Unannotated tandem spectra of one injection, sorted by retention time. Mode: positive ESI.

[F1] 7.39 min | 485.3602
485.3597 (100), 483.3817 (33), 482.3632 (3), 483.2982 (3), 411.1709 (2), 482.2844 (2), 440.3561 (1), 466.3979 (1), 443.3100 (1), 93.0751 (1), 107.9644 (1), 173.1351 (1), 366.1424 (1), 483.2040 (1), 325.2948 (1), 133.0867 (1), 420.1965 (1), 452.3417 (1), 146.0190 (1), 157.0140 (1), 250.1833 (1), 409.3119 (1), 454.3189 (1), 164.0862 (1), 221.1389 (1), 95.0783 (1), 341.2022 (1), 369.2182 (1), 145.0828 (1), 365.2644 (1), 159.1178 (1), 436.3812 (1), 111.0761 (1), 314.2226 (1)

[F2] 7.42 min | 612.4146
612.4118 (100), 215.1457 (12), 87.0460 (11), 227.0886 (11), 609.4006 (11), 186.1225 (8), 233.1788 (7), 233.0785 (7), 188.1508 (6), 610.4481 (6), 333.2084 (6), 609.4561 (6), 610.4053 (6), 244.1709 (5), 575.4818 (5), 583.8982 (5), 177.1111 (5), 599.4347 (5), 175.0957 (5), 325.2825 (5), 425.3596 (5), 192.1092 (5), 481.3469 (5), 594.6395 (4), 313.2678 (4), 601.4276 (4), 513.3218 (4), 573.4328 (4)

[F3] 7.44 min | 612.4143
612.4135 (100), 609.4147 (27), 609.9293 (8), 610.4355 (8), 155.1053 (7), 439.3537 (6), 537.2958 (6), 602.2971 (6), 233.1750 (5), 595.3168 (5), 479.3692 (5), 269.1477 (5), 610.3922 (5), 339.2777 (5), 215.1444 (4), 317.1812 (4), 317.0094 (4), 601.9495 (4), 141.1717 (4), 164.9069 (4), 318.2181 (4), 405.3051 (4), 413.2885 (4), 178.0772 (4), 233.0725 (4), 354.3403 (4), 193.1607 (4), 201.1337 (4), 608.8627 (4), 610.6404 (4), 167.0879 (4), 428.3382 (4), 543.2289 (4), 191.1837 (3), 295.2251 (3), 557.3665 (3)

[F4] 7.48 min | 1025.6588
1025.6628 (100), 979.6633 (12), 980.6484 (9), 87.0457 (8), 1022.7053 (7), 497.3543 (6), 1022.6400 (6), 427.3292 (5), 135.1192 (5), 1021.7196 (5), 1020.7589 (5), 424.2852 (4), 483.3308 (4), 551.3267 (4), 646.4589 (4), 981.6533 (4), 1023.7231 (4), 547.3055 (4), 810.7952 (4), 176.1375 (4), 803.5540 (4), 142.1237 (4), 864.5689 (3), 637.4352 (3), 352.1975 (3), 411.2838 (3), 478.3888 (3), 499.3694 (3), 960.6034 (3), 980.5608 (3), 1023.6021 (3), 365.1102 (3), 435.2632 (3), 329.2267 (3), 631.4062 (3), 649.3071 (3)

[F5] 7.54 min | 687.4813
687.4805 (100), 685.4611 (24), 685.8972 (16), 685.4027 (13), 337.1055 (12), 391.2433 (11), 335.2236 (10), 684.4375 (6), 560.2797 (4), 282.2829 (4), 457.3056 (3), 670.2259 (3), 377.1851 (3), 485.1515 (3), 670.4995 (3), 127.1090 (3), 313.2692 (3), 374.2433 (3), 381.2285 (3), 143.0693 (3), 375.2491 (3), 681.3853 (3), 197.1577 (3), 472.3634 (3), 97.0669 (3), 172.9411 (3), 445.3108 (3), 85.1005 (3), 139.0686 (3), 149.0567 (3), 226.9554 (3), 651.3748 (3), 670.9429 (3), 683.4532 (3), 255.2100 (2), 388.2292 (2)

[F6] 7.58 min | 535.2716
535.2692 (100), 435.2544 (11), 533.3545 (10), 447.2188 (9), 507.2735 (7), 433.1960 (5), 419.2172 (5), 449.2339 (5), 493.3326 (4), 434.2433 (4), 448.2211 (4), 508.2602 (4), 434.1985 (4), 461.2389 (4), 435.2120 (3), 433.2339 (3), 463.2714 (3), 509.2841 (3), 393.2037 (3), 282.2789 (3), 463.2447 (2), 532.3465 (2), 266.9992 (2), 405.2171 (2), 436.2664 (2), 391.1858 (2), 462.2551 (2), 407.2207 (2), 510.2933 (2), 437.2761 (2), 223.1275 (2), 281.2968 (2), 450.2374 (2), 506.9945 (2), 173.1275 (2), 372.0944 (2)

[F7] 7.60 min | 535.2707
535.2701 (100), 447.2173 (10), 419.2235 (9), 435.2560 (8), 449.2337 (7), 405.2087 (7), 406.2096 (6), 533.3538 (6), 434.2397 (6), 437.2639 (5), 506.2292 (5), 507.2660 (4), 407.2186 (4), 436.2602 (4), 508.2807 (4), 433.1891 (4), 493.3267 (4), 421.2442 (4), 420.2243 (4), 393.2040 (3), 461.2342 (3), 408.2282 (3), 421.2197 (3), 282.2771 (3), 509.2946 (3), 448.2202 (3), 463.2646 (3), 420.1994 (2), 391.1921 (2), 492.2093 (2), 313.2343 (2), 465.3000 (2), 404.2040 (2), 508.2519 (2), 449.1870 (2), 478.3415 (2)

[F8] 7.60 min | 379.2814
379.2842 (100), 105.0715 (13), 125.0206 (10), 361.3073 (10), 89.0608 (8), 164.9293 (8), 109.1031 (8), 377.3049 (8), 340.1853 (7), 85.0657 (7), 117.0680 (7), 85.1004 (6), 376.9239 (6), 79.0533 (6), 339.0862 (6), 133.1016 (6), 229.1634 (6), 363.3126 (6), 125.0895 (5), 149.0594 (5), 362.2781 (5), 126.0255 (5), 363.2586 (5), 339.0609 (5), 359.3698 (4), 333.2255 (4), 137.1107 (4)

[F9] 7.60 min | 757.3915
337.1042 (100), 443.2741 (33), 338.1082 (29), 755.5690 (17), 753.5075 (17), 754.4962 (15), 403.2841 (10), 755.4636 (7), 333.1483 (6), 448.3402 (6), 445.2283 (6), 337.0660 (5), 137.1327 (5), 339.1027 (5), 89.0633 (5), 133.0880 (4), 754.5776 (4), 754.4414 (4), 118.0986 (4), 645.3328 (4), 425.3227 (4), 342.1655 (4), 446.2516 (4), 697.3827 (4), 704.3036 (4), 184.0695 (4), 204.9247 (4), 276.2309 (4), 279.2554 (4), 495.3210 (4), 372.2500 (3), 383.1848 (3), 441.3107 (3), 490.3352 (3), 660.4071 (3), 197.0936 (3)

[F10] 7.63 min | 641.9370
641.9391 (100), 639.4609 (21), 175.1307 (12), 135.1179 (9), 630.9801 (7), 638.9612 (6), 103.0420 (6), 133.0854 (5), 251.1862 (5), 325.1949 (5), 471.3390 (5), 640.4172 (5), 604.5455 (5), 640.3741 (5), 213.1628 (5), 611.5407 (5), 147.1188 (5), 145.0974 (4), 331.2295 (4), 639.3773 (4), 634.8413 (4), 239.2267 (4), 273.1807 (4), 281.1621 (4), 437.2404 (4), 541.0559 (4), 115.0737 (4), 277.1346 (4), 299.2678 (4), 568.7705 (4), 638.4421 (4), 99.0799 (4), 339.2924 (4), 515.3936 (4), 603.4352 (4), 625.4573 (4)

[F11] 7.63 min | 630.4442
117.0908 (100), 186.1212 (81), 630.4519 (75), 175.1351 (64), 627.4437 (53), 619.3875 (51), 215.1405 (44), 244.1642 (41), 458.3781 (40), 627.4174 (39), 298.0861 (36), 549.8331 (36), 120.9710 (32), 560.3554 (31), 619.8888 (31), 389.2616 (30), 620.3952 (30), 142.9588 (29), 273.2481 (27), 427.3046 (27), 176.0613 (27), 206.1366 (27), 270.2344 (27), 149.1271 (25), 234.1828 (24), 142.9356 (24), 419.2294 (24), 295.0707 (23), 515.2371 (23), 597.5967 (23), 619.9232 (23), 205.0083 (22), 290.1411 (22), 448.2055 (21)

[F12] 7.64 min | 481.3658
481.3645 (100), 479.3513 (11), 478.3310 (5), 479.2954 (4), 269.1525 (3), 277.2531 (3), 190.9354 (3), 446.3309 (3), 479.7387 (3), 463.3458 (3), 183.1097 (3), 130.0811 (3), 101.0748 (2), 250.9359 (2), 265.2454 (2), 323.2465 (2), 329.2566 (2), 343.3030 (2), 95.0820 (2), 169.0309 (2), 209.0880 (2), 216.1690 (2), 295.1626 (2), 427.3289 (2), 107.0882 (2), 242.2854 (2), 425.3551 (2), 105.0741 (2), 231.1184 (2), 443.3193 (2), 185.0467 (2), 201.0378 (2), 249.1434 (2), 380.0869 (2), 479.1887 (2), 270.9540 (2)

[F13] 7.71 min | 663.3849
337.1055 (100), 663.3872 (16), 338.0995 (15), 661.4629 (12), 349.2709 (8), 401.2904 (6), 381.3016 (5), 135.1161 (5), 137.0966 (5), 577.4307 (4), 155.1060 (4), 660.9355 (4), 111.0786 (4), 148.1272 (4), 643.4513 (4), 249.2329 (4), 445.2954 (4), 463.2640 (4), 155.0116 (3), 660.4697 (3), 339.1022 (3), 483.3826 (3), 164.9330 (3), 302.1298 (3), 369.2294 (3), 259.0818 (3), 338.0429 (3), 241.1886 (3), 244.1652 (3), 311.2985 (3), 330.7428 (3), 406.2994 (3), 117.0900 (3), 367.2504 (3), 463.2195 (3), 133.1023 (2)

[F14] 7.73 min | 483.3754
483.3775 (100), 481.3650 (41), 480.5495 (3), 481.2704 (2), 135.0821 (1), 233.1849 (1), 480.3540 (1), 125.0941 (1), 446.3200 (1), 427.3579 (1), 101.0663 (1), 143.1054 (1), 375.3429 (1), 97.0975 (1), 211.1394 (1)

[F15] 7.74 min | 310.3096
310.3079 (100), 114.0999 (20), 275.2639 (20), 95.0841 (20), 135.1173 (17), 189.1378 (14), 294.1998 (12), 177.1650 (12), 269.1055 (12), 293.2010 (12), 179.0643 (11), 308.2943 (11), 83.0863 (10), 107.0851 (10), 100.0726 (9), 136.1238 (9), 299.9134 (9), 135.0796 (9), 128.1053 (8), 97.0967 (8), 113.0917 (8), 153.1625 (8), 187.1142 (8), 293.2730 (8), 149.1263 (8), 240.2341 (8), 269.1979 (7), 308.2026 (7), 97.0642 (7), 111.0828 (7), 270.2850 (7), 293.2968 (7), 155.1051 (6), 195.1719 (6), 207.0591 (6), 291.2069 (6)

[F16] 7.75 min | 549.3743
549.3697 (100), 547.3572 (56), 547.4010 (18), 251.0509 (14), 531.4005 (14), 298.3488 (13), 211.0914 (11), 374.2413 (11), 135.1269 (11), 356.2068 (11), 529.3984 (11), 107.0121 (10), 472.7134 (10), 325.2843 (10), 525.2687 (10), 185.1363 (9), 200.1190 (9), 123.1135 (9), 233.1738 (9), 299.2606 (9), 366.1363 (9), 483.2800 (9), 258.1877 (9), 339.3360 (9), 138.1365 (8), 262.0464 (8), 269.1234 (8), 293.2097 (8), 353.2219 (8), 465.2309 (8), 116.0774 (8), 289.1621 (8), 234.0933 (8), 377.2813 (8), 533.3874 (8)

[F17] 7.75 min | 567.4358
567.4336 (100), 565.4158 (77), 564.8470 (26), 564.3389 (19), 565.3522 (17), 282.2775 (17), 247.2435 (14), 107.0844 (13), 283.2664 (12), 564.4192 (12), 263.1943 (12), 89.0609 (10), 149.0543 (10), 280.2764 (10), 565.8528 (9), 135.1208 (9), 564.3845 (9), 293.2108 (9), 95.0438 (8), 121.1018 (8), 278.2244 (8), 287.1398 (8), 290.1823 (8), 281.1295 (8), 266.7702 (7), 452.2500 (7), 137.0982 (7), 339.2888 (7), 399.2444 (7), 409.2897 (7), 547.4390 (7), 105.0673 (6), 179.0519 (6), 377.2404 (6), 481.2774 (6), 327.2133 (6)

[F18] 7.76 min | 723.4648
723.4660 (100), 337.1071 (12), 721.5002 (7), 719.5485 (6), 329.2223 (5), 720.5391 (5), 196.1073 (5), 720.4776 (5), 721.3535 (4), 117.0899 (4), 252.1688 (4), 677.4410 (4), 101.1000 (4), 149.0569 (4), 164.0808 (4), 339.1064 (4), 175.1324 (4), 268.9509 (3), 721.4401 (3), 259.0937 (3), 477.5444 (3), 625.0505 (3), 101.0675 (3), 311.2250 (3), 721.3926 (3), 119.0839 (3), 264.8652 (3), 298.2516 (3), 390.2306 (3), 577.3644 (3), 151.0716 (3), 178.0975 (3), 381.1189 (3), 356.8690 (3), 439.7990 (3), 657.4153 (3)

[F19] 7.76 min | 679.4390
365.1370 (100), 337.1064 (51), 679.4406 (42), 366.1392 (23), 338.1118 (16), 677.4482 (8), 367.1426 (7), 676.4612 (4), 349.2829 (4), 277.2215 (3), 272.7015 (3), 117.0918 (3), 231.1863 (3), 479.3151 (3), 677.3932 (3), 342.8667 (3), 80.0958 (3), 245.1426 (3), 507.3363 (3), 259.1685 (3), 337.0581 (3), 124.0848 (2), 278.9374 (2), 218.2727 (2), 337.2397 (2), 455.1494 (2), 141.0926 (2), 367.4177 (2), 401.0985 (2), 577.8620 (2), 100.0851 (2), 150.0628 (2), 337.1708 (2), 397.2185 (2)

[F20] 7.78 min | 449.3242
449.3235 (100), 447.2842 (23), 446.2986 (18), 385.3459 (18), 186.1374 (14), 428.3537 (13), 135.1178 (13), 414.3451 (13), 447.3575 (12), 394.1259 (11), 187.1451 (11), 411.3132 (11), 154.9792 (10), 99.1151 (10), 415.3443 (10), 389.2953 (10), 385.3029 (9), 171.1339 (9), 309.1956 (9), 337.2661 (9), 446.3645 (9), 139.1150 (8), 148.1142 (8), 409.3432 (8), 151.1125 (8), 213.1343 (8), 391.3374 (8), 137.0907 (7), 333.2793 (7), 431.1704 (7), 170.9892 (7), 287.2703 (7), 333.3238 (7), 367.3554 (7), 403.3352 (7), 172.1180 (6)

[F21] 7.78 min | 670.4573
670.4614 (100), 667.5102 (69), 668.5081 (27), 667.4571 (24), 175.1321 (21), 149.0596 (18), 667.9765 (16), 659.4572 (14), 117.0902 (12), 245.1420 (11), 668.3988 (11), 668.6056 (10), 667.3969 (10), 389.2533 (9), 659.9598 (9), 215.1424 (9), 161.0997 (8), 482.3515 (7), 151.1117 (7), 173.1198 (7), 582.7374 (7), 407.0734 (7), 181.1047 (6), 457.3372 (6), 664.4392 (6), 663.3963 (6), 115.0708 (6), 220.9344 (6), 242.9056 (6), 355.2760 (6), 549.4060 (6), 633.4292 (6), 145.0831 (6), 441.2508 (6)

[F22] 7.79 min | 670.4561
670.4615 (100), 667.5164 (29), 667.4647 (26), 668.5119 (24), 215.1489 (15), 149.0565 (11), 117.0910 (8), 619.3799 (7), 274.2048 (6), 291.2212 (6), 668.1367 (6), 313.2845 (6), 175.1331 (5), 273.3093 (5), 416.2552 (5), 513.3576 (5), 667.9702 (5), 278.2112 (4), 325.2952 (4), 485.3544 (4), 647.5093 (4), 659.9878 (4), 195.0474 (4), 407.1499 (4), 465.2875 (4), 255.0176 (4), 273.1715 (4), 327.2504 (4), 336.3432 (4), 339.3039 (4), 611.8489 (4), 666.4286 (4), 254.2436 (4), 626.0433 (4), 155.0675 (4), 353.1441 (4)

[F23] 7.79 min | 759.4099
337.1040 (100), 338.1100 (20), 755.5703 (19), 445.2918 (16), 756.5554 (13), 757.5744 (10), 149.0583 (9), 446.2969 (9), 757.4700 (6), 449.3351 (5), 755.4780 (5), 752.2374 (4), 135.1156 (3), 215.1433 (3), 286.7307 (3), 332.1615 (3), 336.8840 (3), 507.0656 (3), 132.0924 (3), 237.1884 (3), 451.3087 (3), 294.1860 (2), 429.2789 (2), 445.2257 (2), 756.4958 (2), 337.0141 (2), 447.3457 (2), 455.2684 (2), 371.2675 (2), 401.2879 (2), 487.5220 (2), 167.1393 (2), 333.2440 (2), 189.1135 (2), 262.2496 (2), 539.3735 (2)

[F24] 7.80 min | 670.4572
670.4594 (100), 667.4977 (35), 149.0607 (19), 667.9767 (19), 668.4982 (18), 117.0895 (13), 244.1680 (8), 215.1456 (8), 668.4316 (7), 186.1245 (6), 667.4222 (6), 365.2517 (6), 359.2160 (6), 273.1880 (5), 237.1147 (5), 175.1356 (4), 256.1510 (4), 338.2477 (4), 361.2111 (4), 455.0774 (4), 119.0876 (4), 652.2302 (4), 667.3785 (4), 367.1148 (4), 118.0958 (4), 497.1840 (4), 666.4970 (4), 302.2076 (3), 81.0268 (3), 241.1127 (3), 414.1102 (3), 623.2446 (3)

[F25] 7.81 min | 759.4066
337.1055 (100), 445.2879 (25), 149.0580 (22), 756.5739 (19), 755.5681 (19), 338.1078 (16), 757.5582 (9), 757.4892 (7), 756.5281 (6), 337.0670 (6), 339.1061 (5), 117.0871 (5), 290.0872 (5), 189.1629 (4), 742.4812 (4), 315.8293 (4), 446.2867 (4), 211.0876 (4), 175.1559 (3), 446.3160 (3), 101.0708 (3), 122.0989 (3), 281.1758 (3), 756.3852 (3), 177.1109 (3), 447.3573 (3), 689.4941 (3), 756.4712 (3), 317.1765 (3), 357.1882 (3), 388.3267 (3), 726.4474 (3), 93.0625 (3), 193.1604 (3), 291.2166 (3), 346.9958 (3)

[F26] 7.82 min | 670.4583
670.4569 (100), 667.4997 (18), 667.9778 (15), 668.5150 (15), 149.0595 (10), 117.0886 (7), 215.1405 (5), 337.1066 (3), 447.2992 (3), 150.0609 (3), 632.4175 (3), 400.2885 (3), 292.2221 (3), 619.8916 (3), 105.0322 (3), 410.3209 (3), 175.1352 (3), 251.1010 (3), 666.4417 (2), 557.3627 (2), 389.2638 (2), 668.3636 (2), 173.0013 (2), 187.0907 (2), 567.2377 (2), 587.4219 (2), 135.1195 (2), 578.4075 (2), 603.3352 (2), 610.5833 (2), 615.4067 (2), 651.4230 (2), 630.5910 (2)

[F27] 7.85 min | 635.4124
635.4135 (100), 633.4819 (12), 337.1082 (5), 633.4368 (5), 632.4778 (4), 310.9511 (3), 549.4329 (3), 150.0648 (3), 106.9773 (3), 431.3346 (3), 238.1541 (3), 327.2940 (2), 632.4073 (2), 149.0457 (2), 298.2440 (2), 442.3757 (2), 135.1159 (2), 283.2605 (2), 497.2882 (2), 171.1185 (2), 202.1489 (2), 293.0874 (2), 338.1073 (2), 436.2536 (2), 633.8898 (2), 157.1200 (2), 578.8521 (2), 317.2552 (2), 319.2625 (2), 403.0916 (2), 428.3707 (2), 597.3933 (2), 151.0696 (2), 256.0557 (2), 332.1642 (2), 333.8600 (2)

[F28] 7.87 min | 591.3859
591.3879 (100), 589.3947 (5), 157.0974 (4), 369.1494 (4), 588.4097 (4), 310.3102 (4), 499.2892 (3), 449.4188 (3), 587.4330 (3), 328.3493 (3), 378.1493 (3), 539.2753 (3), 264.2835 (3), 465.1973 (3), 360.2990 (3), 145.1023 (3), 156.0993 (3), 203.1764 (3), 275.2129 (2), 279.2379 (2), 565.4594 (2), 139.0370 (2), 131.0899 (2), 583.3956 (2), 469.3524 (2), 139.0953 (2), 311.2697 (2), 432.2602 (2), 452.2466 (2), 495.4222 (2), 548.3250 (2), 575.4453 (2), 101.0715 (2), 166.1060 (2), 176.1266 (2), 557.4664 (2)

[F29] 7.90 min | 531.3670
531.3669 (100), 529.4080 (58), 529.3531 (10), 139.1204 (10), 253.1309 (10), 98.1027 (9), 161.1346 (9), 207.1020 (8), 277.1483 (8), 123.0411 (8), 219.1059 (8), 273.0995 (8), 528.3683 (8), 195.0946 (7), 189.1600 (7), 195.0677 (7), 244.1765 (7), 371.2604 (7), 84.0882 (6), 178.1652 (6), 337.1044 (6), 201.1634 (6), 241.1329 (6), 401.7955 (6), 471.3754 (6), 511.3751 (6), 295.1485 (6), 377.7203 (6), 527.3567 (6), 149.1275 (6), 220.1652 (6), 415.2682 (6), 244.8954 (5), 517.2020 (5), 134.0895 (5), 249.1041 (5)

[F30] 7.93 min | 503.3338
503.3343 (100), 500.3779 (11), 501.3557 (11), 501.2974 (4), 97.0998 (3), 163.1058 (3), 224.7630 (3), 448.8105 (3), 102.0586 (3), 485.3561 (3), 151.0899 (3), 483.4141 (3), 157.1219 (2), 500.3201 (2), 382.3726 (2), 484.3505 (2), 101.0651 (2), 147.0289 (2), 165.1823 (2), 379.2226 (2), 201.1570 (2), 203.1032 (2), 361.3155 (2), 463.3249 (2), 501.4097 (2), 445.3520 (2), 134.1043 (2), 353.2680 (2), 349.1695 (1)

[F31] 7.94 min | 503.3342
503.3342 (100), 501.3731 (9), 500.3734 (7), 501.3311 (5), 501.2889 (5), 457.2824 (5), 229.2070 (3), 205.1890 (3), 300.0233 (2), 219.0554 (2), 135.0825 (2), 217.0214 (2), 333.2484 (2), 132.0865 (2), 233.1741 (2), 501.2103 (2), 445.2926 (2), 98.9823 (2), 163.1104 (2), 343.0977 (2), 133.0991 (2), 498.1985 (2), 149.0584 (2), 441.3237 (2), 464.3178 (2), 135.1161 (1), 151.0410 (1), 457.3348 (1), 459.3122 (1), 483.3992 (1), 175.1553 (1), 225.1033 (1), 301.1768 (1), 335.2938 (1), 442.1026 (1), 457.2198 (1)

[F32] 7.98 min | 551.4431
551.4406 (100), 548.3646 (66), 549.3629 (25), 549.4128 (8), 549.4778 (6), 99.0826 (5), 248.2566 (4), 298.3465 (4), 399.2967 (4), 549.2515 (4), 549.3049 (3), 117.0896 (3), 291.2316 (3), 337.1065 (3), 159.2042 (3), 157.1212 (3), 81.0294 (3), 294.2162 (3), 455.3433 (3), 86.1054 (3), 142.9507 (3), 257.1514 (3), 163.1056 (3), 539.8312 (3), 149.0935 (3), 338.3471 (3), 339.9520 (3), 367.2230 (3), 470.9419 (3), 399.2340 (2), 407.2812 (2), 415.3434 (2), 320.2034 (2), 359.3631 (2), 148.1148 (2), 549.8481 (2)

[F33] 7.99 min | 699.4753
699.4767 (100), 697.5071 (16), 117.0893 (15), 696.9940 (14), 337.1077 (9), 459.3265 (6), 175.1320 (5), 401.2328 (5), 233.1409 (4), 689.5049 (4), 197.2168 (4), 441.2717 (4), 643.3459 (4), 244.1656 (4), 460.3113 (4), 339.1215 (3), 396.1801 (3), 696.4232 (3), 337.9067 (3), 411.3715 (3), 651.9166 (3), 239.1419 (3), 503.3268 (3), 417.2805 (3), 429.3040 (3), 82.0328 (3), 532.2877 (3), 664.4263 (3)

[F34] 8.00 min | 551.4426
551.4420 (100), 548.3611 (59), 549.3631 (22), 549.4165 (9), 549.3038 (9), 133.0840 (9), 99.0813 (9), 117.0878 (7), 549.8449 (6), 293.1764 (6), 89.0603 (5), 109.0602 (5), 549.4601 (5), 147.1203 (5), 337.2118 (5), 309.2350 (5), 224.7912 (5), 120.9496 (4), 232.1259 (4), 515.4221 (4), 249.1160 (4), 422.3589 (4), 200.1165 (4), 353.8421 (4), 163.0759 (4), 175.1350 (4), 298.3268 (4), 320.1618 (4), 547.3671 (4), 161.0949 (4), 337.2855 (4), 199.0611 (4), 320.2122 (4), 337.1066 (4), 379.9322 (4), 207.0985 (3)

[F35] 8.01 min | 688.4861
117.0906 (100), 175.1331 (39), 215.1448 (35), 688.4960 (34), 685.4233 (32), 686.5016 (32), 531.3906 (27), 186.1234 (25), 685.4743 (24), 81.0292 (20), 685.5242 (16), 313.2092 (15), 447.2911 (15), 563.3658 (15), 118.0991 (14), 173.1211 (14), 244.1663 (13), 291.2224 (12), 270.7095 (12), 505.3452 (11), 389.2432 (10), 427.4822 (10), 457.8942 (10), 176.1313 (10), 429.2908 (10), 125.0961 (9), 407.3031 (9), 296.2276 (9), 376.3149 (9)

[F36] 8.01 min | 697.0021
696.9984 (100), 117.0911 (89), 186.1203 (83), 337.1095 (82), 175.1329 (74), 694.4934 (57), 688.4851 (45), 679.4478 (40), 686.0001 (40), 157.1016 (39), 693.4913 (38), 695.4370 (38), 233.1711 (38), 215.1421 (36), 282.1917 (35), 338.1108 (30), 686.3969 (30), 233.1441 (28), 291.2175 (28), 642.1254 (26), 473.3358 (26), 688.6564 (24), 693.4399 (24), 694.4299 (24)

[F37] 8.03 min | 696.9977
696.9947 (100), 693.4471 (40), 186.1207 (38), 175.1332 (34), 337.1062 (34), 117.0922 (31), 694.4905 (30), 695.0286 (30), 688.4905 (28), 694.5291 (24), 101.0949 (21), 81.0309 (20), 176.1331 (20), 177.1534 (20), 385.2436 (20), 695.4233 (20), 244.1662 (20), 401.2388 (20), 302.2008 (18), 331.2164 (18), 689.8320 (18), 695.3823 (18), 601.3651 (17), 233.1711 (17), 99.0780 (16), 215.1422 (15), 432.1696 (15), 87.9400 (14), 183.1191 (14), 306.2841 (14), 367.2235 (14), 683.1378 (14)

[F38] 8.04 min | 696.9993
697.0018 (100), 337.1017 (52), 117.0944 (47), 360.7443 (42), 186.1162 (34), 175.1306 (33), 693.4639 (33), 429.2857 (33), 273.6950 (31), 118.0953 (28), 273.1870 (27), 233.1727 (26), 695.4572 (24), 302.2117 (24), 401.2313 (24), 311.3046 (22), 611.1887 (22), 688.9771 (22), 386.1906 (22), 447.2899 (21), 465.3382 (21), 526.2476 (21), 621.3996 (21), 301.2079 (20), 341.2534 (20), 87.0860 (19), 692.9450 (19), 167.0338 (19), 169.0962 (19), 680.5339 (19), 381.1265 (18)

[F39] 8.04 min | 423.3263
423.3245 (100), 162.9791 (18), 109.1025 (14), 421.3841 (14), 229.1941 (13), 177.1618 (11), 171.1165 (11), 293.1181 (10), 241.1974 (10), 415.1887 (10), 405.3497 (8), 409.3634 (8), 203.1748 (8), 367.1892 (8), 421.3305 (8), 273.2321 (7), 294.2493 (7), 81.0690 (7), 197.0990 (7), 231.2086 (7), 284.2458 (7), 297.2574 (7), 123.1146 (7), 141.1219 (7), 153.9931 (7), 408.3827 (7), 404.3577 (6), 141.0923 (6), 184.9730 (6), 207.1761 (6), 283.1589 (6), 146.9826 (6), 164.9275 (6), 175.1445 (6), 285.2570 (6), 189.1625 (6)

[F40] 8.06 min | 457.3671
457.3628 (100), 439.3516 (43), 149.0587 (33), 137.1358 (30), 411.3678 (25), 440.3598 (19), 249.1889 (18), 420.2970 (18), 149.1339 (16), 423.3558 (16), 455.3406 (15), 413.3704 (14), 309.2688 (13), 149.0415 (13), 337.1066 (13), 189.1560 (12), 93.0615 (12), 231.1751 (12), 237.2005 (12), 454.3354 (12), 135.1063 (12), 455.2869 (12), 108.0883 (11), 356.9064 (11), 437.3804 (11), 370.3465 (11), 421.3424 (11), 403.3252 (10), 442.3503 (10), 454.4351 (10), 121.1049 (10), 153.1218 (10), 303.2651 (10), 338.0845 (10), 147.1144 (10), 175.1226 (10)

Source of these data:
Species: Homo sapiens
Mass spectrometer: maXis
Study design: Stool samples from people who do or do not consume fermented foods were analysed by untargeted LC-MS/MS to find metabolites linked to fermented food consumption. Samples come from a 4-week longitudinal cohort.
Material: feces
Title: Danone fermentation study
Keywords: fecal, fermentation, fermented foods
